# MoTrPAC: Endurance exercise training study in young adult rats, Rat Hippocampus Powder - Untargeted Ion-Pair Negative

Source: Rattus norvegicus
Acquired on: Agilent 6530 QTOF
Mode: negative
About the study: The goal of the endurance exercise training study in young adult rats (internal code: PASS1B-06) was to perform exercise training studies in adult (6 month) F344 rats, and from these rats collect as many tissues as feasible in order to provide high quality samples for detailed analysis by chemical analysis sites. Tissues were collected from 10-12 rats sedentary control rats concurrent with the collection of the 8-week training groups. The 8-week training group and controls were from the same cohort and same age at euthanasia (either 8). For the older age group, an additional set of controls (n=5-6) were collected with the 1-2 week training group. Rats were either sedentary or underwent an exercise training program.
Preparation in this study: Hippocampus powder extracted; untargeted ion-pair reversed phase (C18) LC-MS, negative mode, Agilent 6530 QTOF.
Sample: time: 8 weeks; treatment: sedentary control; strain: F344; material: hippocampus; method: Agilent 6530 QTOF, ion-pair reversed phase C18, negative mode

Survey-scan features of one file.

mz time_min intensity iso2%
446.098 7.00 3.5e3 -
865.161 7.00 3.4e3 -
903.094 7.00 3.0e3 -
96.970 7.00 2.7e3 -
538.026 7.00 2.3e3 -
1001.068 7.00 2.3e3 -
672.002 7.00 2.1e3 -
589.994 7.00 2.1e3 -
1031.053 7.00 2.1e3 -
708.003 7.00 2.0e3 -
979.084 7.00 1.9e3 -
244.960 7.00 1.9e3 -
701.986 7.00 1.8e3 -
791.100 7.00 1.8e3 -
1075.111 7.00 1.6e3 -
490.929 7.00 1.6e3 -
887.143 7.00 1.6e3 -
963.111 7.00 1.6e3 -
1037.067 7.00 1.5e3 -
995.055 7.00 1.4e3 -
553.997 7.00 1.3e3 -
807.063 7.00 1.2e3 -
1129.027 7.00 1.1e3 -
1061.088 7.00 1.1e3 -
304.981 7.00 1.1e3 -
1133.120 7.00 9.9e2 -
752.088 7.00 9.9e2 -
731.114 7.00 9.7e2 -
657.990 7.00 9.6e2 -
1053.031 7.00 9.5e2 -
229.012 7.02 4.6e3 -
462.034 7.02 4.1e3 -
456.019 7.02 2.9e3 -
210.911 7.02 2.2e3 -
819.995 7.02 1.9e3 -
1017.037 7.02 1.8e3 -
1149.069 7.02 1.7e3 -
596.007 7.02 1.5e3 -
805.982 7.02 1.4e3 -
799.963 7.02 1.4e3 -
656.050 7.02 1.3e3 -
835.960 7.02 1.2e3 -
1113.061 7.02 1.2e3 -
1135.043 7.02 1.2e3 -
826.031 7.02 1.1e3 -
498.057 7.02 1.1e3 -
953.976 7.02 1.1e3 -
1165.033 7.02 1.1e3 -
1045.916 7.02 1.1e3 -
401.027 7.02 1.1e3 -
596.901 7.02 1.0e3 -
486.050 7.02 1.0e3 -
805.052 7.02 1.0e3 -
985.115 7.02 9.9e2 -
1081.930 7.02 9.5e2 -
947.948 7.02 9.4e2 -
110.986 7.04 2.4e3 -
692.054 7.04 1.8e3 -
889.079 7.04 1.4e3 -
783.999 7.04 1.1e3 -
378.936 7.04 1.1e3 -
693.985 7.04 1.1e3 -
550.113 7.05 2.1e3 -
560.010 7.05 1.9e3 -
1037.933 7.05 1.7e3 -
341.006 7.05 1.4e3 -
474.980 7.05 1.4e3 -
608.957 7.05 1.0e3 -
362.988 7.07 1.3e3 -
496.961 7.09 1.1e3 -
347.104 7.12 3.1e3 -
672.259 7.12 2.5e3 -
178.884 7.12 1.7e3 -
686.160 7.12 1.3e3 -
914.102 7.14 3.2e3 -
991.166 7.14 1.8e3 -
985.137 7.14 1.7e3 -
459.032 7.14 1.5e3 -
1042.049 7.14 1.1e3 -
1004.135 7.14 1.1e3 -
1028.029 7.14 1.0e3 -
1010.211 7.15 3.6e3 -
894.050 7.15 2.6e3 -
908.071 7.15 1.5e3 -
1086.136 7.15 1.5e3 -
319.044 7.15 1.0e3 -
963.156 7.17 4.6e3 -
1005.650 7.17 3.8e3 -
906.136 7.17 3.0e3 -
468.129 7.17 2.7e3 -
328.937 7.17 2.3e3 -
812.045 7.17 1.6e3 -
1147.194 7.17 1.0e3 -
408.012 7.17 1.0e3 -
698.079 7.19 4.3e3 46
576.031 7.19 4.1e3 -
982.152 7.19 3.6e3 -
1006.149 7.19 1.9e3 -
818.058 7.19 1.8e3 -
652.047 7.19 1.8e3 -
1013.146 7.19 1.6e3 -
832.103 7.19 1.2e3 -
601.078 7.20 3.6e3 -
576.028 7.20 3.5e3 59
954.615 7.20 2.0e3 -
1064.626 7.20 1.6e3 -
802.028 7.20 1.4e3 -
809.155 7.20 1.2e3 -
655.994 7.20 1.2e3 -
864.126 7.20 1.1e3 -
798.025 7.20 9.9e2 -
782.060 7.22 4.7e3 18
644.039 7.22 4.6e3 -
1012.630 7.22 2.8e3 -
1015.639 7.22 2.7e3 -
820.091 7.22 1.6e3 -
856.097 7.22 1.5e3 -
720.055 7.24 4.2e3 38
638.025 7.24 3.3e3 -
726.041 7.24 1.6e3 -
804.047 7.24 1.4e3 -
826.105 7.24 1.2e3 -
953.144 7.24 1.1e3 -
880.035 7.24 1.1e3 -
1072.624 7.24 1.1e3 -
842.074 7.24 9.6e2 -
603.048 7.25 1.4e3 -
1083.118 7.25 1.0e3 -
1141.107 7.25 1.0e3 -
508.106 7.27 1.9e3 -
1009.154 7.27 1.6e3 -
1155.181 7.27 1.1e3 -
1078.091 7.27 9.9e2 -
674.336 7.27 9.4e2 -
747.081 7.29 4.5e3 -
952.141 7.29 3.0e3 -
1023.102 7.29 2.0e3 -
714.093 7.29 1.7e3 -
404.046 7.29 1.2e3 -
259.022 7.30 3.9e3 -
566.105 7.30 2.6e3 -
358.946 7.30 2.2e3 -
1105.108 7.30 2.0e3 -
1029.114 7.30 1.9e3 -
960.080 7.30 1.9e3 -
966.094 7.30 1.6e3 -
1127.094 7.30 1.6e3 -
1015.162 7.30 1.4e3 -
420.015 7.30 1.1e3 -
667.077 7.30 1.1e3 -
1042.084 7.30 1.0e3 -
1062.018 7.30 9.7e2 -
645.096 7.32 4.0e3 -
1182.156 7.32 1.4e3 -
629.128 7.32 1.4e3 -
790.084 7.32 9.6e2 -
604.056 7.34 2.6e3 -
588.087 7.34 1.3e3 -
974.121 7.34 1.3e3 -
927.103 7.34 1.2e3 -
864.087 7.34 1.2e3 -
426.030 7.34 1.0e3 -
984.034 7.34 1.0e3 -
611.144 7.35 9.4e2 -
886.062 7.37 1.0e3 -
257.986 7.37 9.9e2 -
949.090 7.37 9.4e2 -
173.010 7.39 3.2e3 -
505.002 7.39 1.4e3 -
422.999 7.42 1.0e3 -
536.095 7.45 1.0e3 -
552.064 7.47 1.9e3 -
600.980 7.47 1.4e3 -
87.009 7.47 1.1e3 -
103.004 7.49 2.6e3 -
601.107 7.49 1.4e3 -
733.011 7.49 1.3e3 -
711.031 7.49 1.3e3 -
1008.010 7.49 1.1e3 -
852.976 7.49 1.0e3 -
804.065 7.49 9.6e2 -
481.007 7.50 2.9e3 -
1024.006 7.50 2.8e3 -
458.074 7.50 2.8e3 -
600.971 7.50 1.3e3 -
741.042 7.50 1.0e3 -
459.031 7.52 3.2e3 -
481.011 7.52 2.9e3 -
688.091 7.52 1.5e3 -
580.127 7.54 2.0e3 -
607.000 7.54 1.9e3 -
350.110 7.54 1.7e3 -
511.023 7.55 1.7e3 -
476.101 7.55 1.1e3 -
229.012 7.57 4.0e3 -
281.081 7.57 1.5e3 -
59.015 7.59 2.5e3 -
755.041 7.59 1.2e3 -
630.988 7.59 1.1e3 -
141.017 7.59 1.1e3 -
221.030 7.60 4.5e3 -
473.031 7.60 2.5e3 -
1051.949 7.60 2.0e3 -
117.019 7.60 1.7e3 -
214.181 7.60 1.7e3 -
187.982 7.60 1.7e3 -
572.986 7.60 1.1e3 -
456.996 7.60 1.0e3 -
463.010 7.62 1.2e3 -
451.048 7.62 1.2e3 -
116.929 7.64 3.0e3 -
130.945 7.64 2.8e3 -
423.000 7.64 1.2e3 -
132.924 7.65 1.3e3 -
555.029 7.65 1.0e3 -
320.955 7.65 1.0e3 -
143.992 7.65 9.4e2 -
622.117 7.67 3.6e3 24
630.098 7.67 3.2e3 -
644.098 7.67 2.7e3 -
685.154 7.67 2.3e3 -
652.082 7.67 2.2e3 -
912.108 7.67 1.3e3 -
463.074 7.67 1.2e3 -
569.033 7.67 1.2e3 -
779.184 7.69 4.0e3 -
482.083 7.69 3.8e3 19
757.203 7.69 3.4e3 -
476.070 7.69 2.9e3 -
478.024 7.69 2.9e3 -
498.053 7.69 2.7e3 -
540.054 7.69 2.6e3 -
726.101 7.69 2.2e3 -
801.165 7.69 1.9e3 -
748.081 7.69 1.8e3 -
564.085 7.69 1.8e3 -
982.016 7.69 1.6e3 -
823.149 7.69 1.5e3 -
1083.175 7.69 1.4e3 -
720.091 7.69 1.4e3 -
602.999 7.69 1.3e3 -
934.089 7.69 1.1e3 -
817.131 7.69 1.1e3 -
1039.212 7.69 1.1e3 -
480.986 7.69 1.0e3 -
533.001 7.69 9.6e2 -
303.033 7.70 3.1e3 -
682.090 7.70 2.9e3 -
986.128 7.70 2.7e3 -
481.060 7.70 2.1e3 -
942.123 7.70 1.7e3 -
1061.195 7.70 1.6e3 -
890.126 7.70 1.6e3 -
306.077 7.70 1.5e3 -
503.043 7.70 1.5e3 -
622.994 7.70 1.0e3 -
957.970 7.70 1.0e3 -
585.043 7.72 3.6e3 -
489.040 7.72 3.3e3 -
920.138 7.72 3.1e3 -
607.025 7.72 2.9e3 -
520.997 7.72 2.1e3 -
438.994 7.72 2.0e3 -
445.011 7.72 1.7e3 -
563.060 7.72 1.5e3 -
889.037 7.72 1.4e3 -
358.947 7.72 1.4e3 -
676.076 7.72 1.3e3 -
964.143 7.72 1.3e3 -
698.056 7.72 1.3e3 -
958.092 7.72 1.2e3 -
846.073 7.72 1.1e3 -
780.064 7.72 1.1e3 -
511.225 7.72 1.1e3 -
1046.063 7.72 9.6e2 -
563.015 7.74 1.8e3 -
867.055 7.74 1.6e3 -
609.018 7.74 1.6e3 -
584.998 7.74 1.0e3 -
417.012 7.74 1.0e3 -
570.078 7.75 3.0e3 -
363.008 7.75 2.1e3 -
823.044 7.75 1.7e3 -
830.107 7.75 1.5e3 -
801.060 7.75 1.4e3 -
496.193 7.75 1.1e3 -
1015.027 7.75 1.1e3 -
1105.051 7.75 1.0e3 -
570.957 7.75 9.7e2 -
429.021 7.77 4.6e3 -
541.036 7.77 4.0e3 -
451.003 7.77 2.9e3 -
168.991 7.77 2.1e3 -
711.031 7.77 1.8e3 -
96.970 7.77 1.8e3 -
527.007 7.77 1.7e3 -
78.959 7.77 1.6e3 -
733.015 7.77 1.6e3 -
993.043 7.77 1.2e3 -
903.007 7.77 9.6e2 -
1040.040 7.79 1.6e3 -
621.002 7.79 1.5e3 -
360.973 7.79 1.2e3 -
552.952 7.79 1.0e3 -
268.917 7.80 3.4e3 -
338.989 7.80 1.5e3 -
642.983 7.82 1.3e3 -
702.135 7.84 2.8e3 -
775.038 7.84 2.5e3 -
536.993 7.84 2.3e3 -
627.066 7.84 1.9e3 -
797.021 7.84 1.9e3 -
724.118 7.84 1.5e3 -
690.020 7.84 1.3e3 -
865.072 7.84 1.3e3 -
967.015 7.84 1.3e3 -
945.039 7.84 1.1e3 -
861.025 7.85 4.4e3 24
449.058 7.85 2.7e3 -
706.991 7.85 2.5e3 -
1121.053 7.85 2.2e3 -
511.037 7.85 2.1e3 -
553.049 7.85 2.0e3 -
1053.004 7.85 1.6e3 -
560.199 7.85 1.4e3 -
748.006 7.85 1.4e3 -
627.021 7.85 1.4e3 -
630.112 7.85 1.3e3 -
887.051 7.85 1.3e3 -
1099.077 7.85 1.2e3 -
876.994 7.85 1.1e3 -
959.002 7.85 1.1e3 -
703.009 7.85 1.0e3 -
481.018 7.85 1.0e3 -
951.057 7.87 3.7e3 -
691.027 7.87 2.9e3 -
1185.058 7.87 2.6e3 27
405.032 7.87 2.5e3 -
503.002 7.87 2.5e3 -
427.014 7.87 2.4e3 -
1163.077 7.87 2.3e3 -
509.016 7.87 2.2e3 -
1031.028 7.87 2.2e3 -
1009.050 7.87 2.2e3 -
700.154 7.87 1.2e3 -
1143.031 7.87 1.2e3 -
985.006 7.87 1.2e3 -
855.006 7.87 1.1e3 -
791.968 7.87 1.1e3 -
713.008 7.87 9.5e2 -
422.955 7.89 4.1e3 -
420.998 7.89 4.0e3 -
1100.044 7.89 2.5e3 -
767.021 7.89 2.1e3 -
469.230 7.89 2.0e3 -
1113.040 7.89 1.8e3 -
423.965 7.89 1.4e3 -
769.986 7.89 1.3e3 -
873.986 7.89 1.1e3 -
939.991 7.89 1.1e3 -
486.968 7.89 1.1e3 -
754.024 7.90 3.6e3 -
429.988 7.90 2.0e3 -
599.988 7.90 1.7e3 -
492.982 7.90 1.6e3 -
524.982 7.90 1.4e3 -
1135.025 7.90 1.2e3 -
442.988 7.90 1.2e3 -
530.995 7.90 1.1e3 -
1129.004 7.90 9.7e2 -
1010.055 7.95 2.0e3 -
1032.036 7.95 1.8e3 -
1056.041 7.97 4.8e3 -
431.988 7.97 2.9e3 -
422.925 7.97 2.1e3 -
1019.053 7.97 2.1e3 -
1079.023 7.97 1.6e3 -
429.205 7.97 1.5e3 -
992.036 7.97 1.3e3 -
1054.019 7.97 1.1e3 -
709.023 7.97 1.1e3 -
809.965 7.97 1.1e3 -
792.990 7.97 1.0e3 -
790.997 7.97 1.0e3 -
517.002 7.99 4.2e3 -
622.036 7.99 4.2e3 -
1049.071 7.99 3.9e3 21
1071.051 7.99 2.5e3 -
1087.022 7.99 2.2e3 -
782.062 7.99 1.7e3 -
1124.014 7.99 1.7e3 -
461.944 7.99 1.5e3 -
801.989 7.99 1.1e3 -
519.015 7.99 1.1e3 -
795.973 7.99 9.9e2 -
851.973 7.99 9.6e2 -
717.019 8.00 4.8e3 -
1065.043 8.00 4.2e3 -
532.010 8.00 2.9e3 -
384.006 8.00 2.3e3 -
